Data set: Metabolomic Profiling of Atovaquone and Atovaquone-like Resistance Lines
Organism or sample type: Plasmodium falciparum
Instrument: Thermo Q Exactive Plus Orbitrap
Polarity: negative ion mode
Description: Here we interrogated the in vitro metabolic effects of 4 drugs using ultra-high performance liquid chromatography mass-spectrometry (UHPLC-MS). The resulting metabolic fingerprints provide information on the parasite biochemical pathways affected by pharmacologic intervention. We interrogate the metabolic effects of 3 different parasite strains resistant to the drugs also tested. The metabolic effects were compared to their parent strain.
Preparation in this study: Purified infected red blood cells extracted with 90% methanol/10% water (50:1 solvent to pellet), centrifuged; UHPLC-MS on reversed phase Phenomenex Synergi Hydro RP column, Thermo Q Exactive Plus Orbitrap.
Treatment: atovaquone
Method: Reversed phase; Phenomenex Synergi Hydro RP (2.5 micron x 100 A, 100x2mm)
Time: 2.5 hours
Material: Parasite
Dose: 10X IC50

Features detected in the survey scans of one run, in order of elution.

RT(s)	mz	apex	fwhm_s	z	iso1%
1005	397.307	1.5e5	10	1	23
1005	443.349	1.0e5	17	1	33
1006	513.391	1.1e5	10	-	-
1009	332.262	3.9e5	15	1	18
1009	352.247	2.3e5	15	1	20
1009	390.248	1.3e5	9	1	18
1009	330.265	9.0e4	12	-	-
1010	376.269	1.7e5	14	-	-
1012	483.417	1.1e5	7	1	34
1013	264.197	5.4e5	10	1	18
1013	258.171	1.8e5	11	1	14
1013	299.006	1.5e5	81	-	-
1013	355.260	1.2e5	29	1	22
1013	300.219	9.6e4	11	-	-
1014	299.270	2.7e5	11	1	19
1017	425.302	2.5e5	7	1	24
1017	420.287	1.1e5	7	1	26
1018	441.297	6.2e5	8	1	25
1018	371.255	2.7e5	9	1	22
1018	270.208	2.0e5	11	1	15
1018	372.239	1.3e5	9	1	21
1018	376.136	1.2e5	10	1	16
1018	370.119	9.9e4	8	-	-
1018	566.418	9.1e4	6	1	36
1018	512.407	8.8e4	7	1	34
1018	447.248	2.0e5	6	1	23
1018	429.278	9.1e4	7	1	26
1019	317.157	4.2e5	9	1	7
1019	767.396	9.4e4	5	1	51
1020	552.438	6.7e5	8	1	35
1020	588.167	9.3e4	5	1	30
1021	260.187	1.4e5	23	-	-
1021	435.052	1.3e5	7	1	20
1021	375.031	9.3e4	8	-	-
1022	427.354	1.1e5	14	1	28
1023	375.278	4.4e5	10	1	20
1023	339.302	4.2e5	13	-	-
1023	385.307	3.3e5	13	1	22
1023	260.150	2.2e5	20	1	12
1023	252.161	1.9e5	10	1	14
1023	402.297	1.2e5	10	-	-
1024	359.255	5.0e5	18	1	19
1024	339.145	2.4e5	7	1	20
1024	301.213	1.1e5	14	1	16
1024	422.303	5.0e5	7	1	25
1025	275.186	9.7e4	9	1	16
1026	296.187	5.5e5	8	1	15
1026	419.339	1.9e5	5	1	28
1026	369.276	1.8e5	8	1	21
1026	255.171	1.7e5	10	-	-
1026	368.292	1.4e5	8	1	23
1026	289.213	1.2e5	18	-	-
1029	488.163	1.4e5	8	1	23
1029	629.315	1.2e5	6	1	30
1029	615.336	1.1e5	6	1	30
1030	530.173	4.5e5	5	1	28
1030	279.018	3.6e5	6	1	10
1030	338.022	1.4e5	8	1	11
1030	261.134	1.2e5	9	1	14
1030	357.029	5.7e5	6	1	15
1030	343.260	2.2e5	10	1	24
1030	555.053	1.9e5	5	1	21
1030	573.042	1.0e5	5	1	19
1032	314.197	1.5e5	14	1	18
1033	379.297	1.3e5	8	1	26
1034	356.208	1.7e5	9	1	22
1034	266.213	1.4e5	8	1	22
1034	302.234	1.1e5	11	1	19
1034	411.323	1.1e5	8	1	22
1034	376.269	1.1e5	7	-	-
1034	338.270	9.5e4	8	1	30
1034	332.262	3.4e5	7	1	17
1034	352.247	1.8e5	8	1	20
1034	284.259	9.0e4	8	1	18
1034	485.433	8.9e4	6	1	31
1036	428.313	3.2e5	10	1	24
1036	429.370	1.4e5	8	1	27
1037	284.187	4.2e5	8	1	16
1037	310.239	9.5e4	9	1	19
1038	277.192	8.9e4	6	1	21
1039	299.198	9.9e4	8	-	-
1039	282.244	2.0e5	7	1	20
1040	278.116	1.5e5	6	-	-
1041	568.470	3.5e5	8	1	39
1041	333.173	2.8e5	17	1	14
1041	294.133	2.0e5	16	-	-
1041	390.151	1.9e5	14	1	17
1041	384.134	1.9e5	10	-	-
1041	402.250	1.1e5	14	1	25
1042	466.329	1.4e5	6	1	29
1042	387.259	1.1e5	14	-	-
1042	442.282	1.1e5	7	1	27
1042	372.240	9.7e4	21	1	19
1043	480.308	2.3e5	6	1	31
1043	413.265	2.1e5	8	-	-
1043	483.307	1.5e5	8	1	31
1043	523.339	1.3e5	10	1	39
1043	509.323	1.2e5	9	1	32
1043	557.282	1.1e5	10	1	30
1043	551.265	1.1e5	7	1	28
1043	464.263	1.1e5	5	1	24
1043	718.397	6.8e5	5	1	41
1043	724.414	5.5e5	6	1	40
1043	386.255	5.4e5	12	-	-
1043	322.133	4.3e5	9	-	-
1043	471.344	4.3e5	9	1	26
1043	439.282	2.9e5	9	1	23
1043	549.388	2.9e5	6	1	27
1043	525.355	2.8e5	12	1	33
1043	324.122	2.2e5	9	1	15
1043	262.121	2.2e5	8	1	14
1043	292.154	1.9e5	9	1	13
1043	522.355	1.9e5	7	-	-
1043	284.104	1.6e5	8	1	12
1043	494.323	1.5e5	7	-	-
1043	472.311	1.4e5	8	1	17
1043	452.314	1.2e5	8	-	-
1043	467.312	1.2e5	9	1	23
1043	450.298	1.1e5	6	-	-
1043	311.123	1.1e5	7	-	-
1043	413.273	8.8e4	7	-	-
1044	408.237	9.2e4	14	-	-
1045	287.166	1.5e5	9	-	-
1045	289.162	1.2e5	9	-	-
1045	540.365	1.0e5	12	1	39
1045	423.287	6.4e5	6	1	26
1045	439.318	4.9e5	9	1	21
1045	434.303	1.9e5	8	-	-
1046	471.308	4.6e5	9	-	-
1046	456.316	3.5e5	8	1	15
1046	457.328	2.8e5	10	1	28
1046	437.303	2.5e5	7	1	25
1046	336.179	1.3e5	14	1	18
1046	470.324	1.2e5	12	-	-
1047	272.187	6.6e5	11	1	16
1047	330.177	1.4e5	16	-	-
1047	580.433	9.9e4	12	1	28
1047	524.371	9.8e4	12	1	34
1048	507.344	5.9e5	8	1	28
1049	497.324	1.1e5	14	1	29
1050	442.206	1.7e5	7	1	23
1050	275.075	1.4e5	7	1	18
1051	499.303	4.7e5	7	1	29
1051	441.298	1.7e5	15	-	-
1051	465.297	1.5e5	10	1	27
1052	481.329	1.6e5	7	1	25
1053	468.345	3.4e5	8	1	26
1053	281.224	1.0e5	15	-	-
1054	301.213	4.3e5	15	1	17
1054	272.151	3.0e5	10	1	15
1054	314.198	2.3e5	15	1	17
1054	284.223	2.0e5	13	1	18
1055	298.166	1.8e5	15	1	15
1055	270.135	6.8e5	6	1	15
1055	398.032	2.0e5	7	1	9
1055	481.293	1.5e5	7	1	28
1058	359.255	3.5e5	21	1	20
1058	318.184	2.6e5	7	1	18
1058	442.318	1.3e5	7	1	23
1059	292.177	1.8e5	10	1	16
1059	282.244	1.3e5	10	1	19
1059	319.216	9.3e4	11	-	-
1060	510.391	1.7e5	12	1	30
1060	321.154	1.3e5	6	-	-
1061	284.187	2.7e5	7	-	-
1061	583.470	2.4e5	7	1	36
1061	292.192	1.5e5	8	1	23
1061	405.283	5.5e5	7	-	-
1061	329.245	1.4e5	13	-	-
1061	283.239	1.3e5	9	-	-
1061	459.381	1.2e5	7	1	30
1061	377.294	1.0e5	8	-	-
1062	382.258	2.2e5	7	1	25
1062	364.268	1.2e5	6	-	-
1063	460.365	1.6e5	8	1	28
1063	542.454	1.4e5	10	1	29
1063	601.516	1.1e5	5	1	35
1063	515.443	9.0e4	9	-	-
1063	584.501	1.8e5	8	1	40
1063	362.272	1.5e5	8	-	-
1063	254.176	1.0e5	13	-	-
1063	530.454	9.7e4	5	1	36
1064	567.474	1.8e5	6	-	-
1064	543.401	1.6e5	7	1	31
1064	585.521	1.6e5	5	1	35
1064	541.349	1.4e5	6	1	30
1064	607.503	8.9e4	6	1	37
1065	443.386	6.6e5	8	1	25
1065	389.288	5.3e5	9	1	14
1065	511.412	4.2e5	6	1	30
1065	282.172	3.5e5	17	-	-
1065	514.459	3.3e5	6	1	35
1065	527.407	3.0e5	9	1	33
1065	347.168	2.3e5	8	-	-
1065	485.287	2.2e5	6	1	30
1065	568.506	2.2e5	6	1	29
1065	351.033	1.7e5	6	1	20
1065	326.234	1.5e5	9	1	20
1065	626.585	1.5e5	5	1	39
1065	344.281	1.3e5	8	-	-
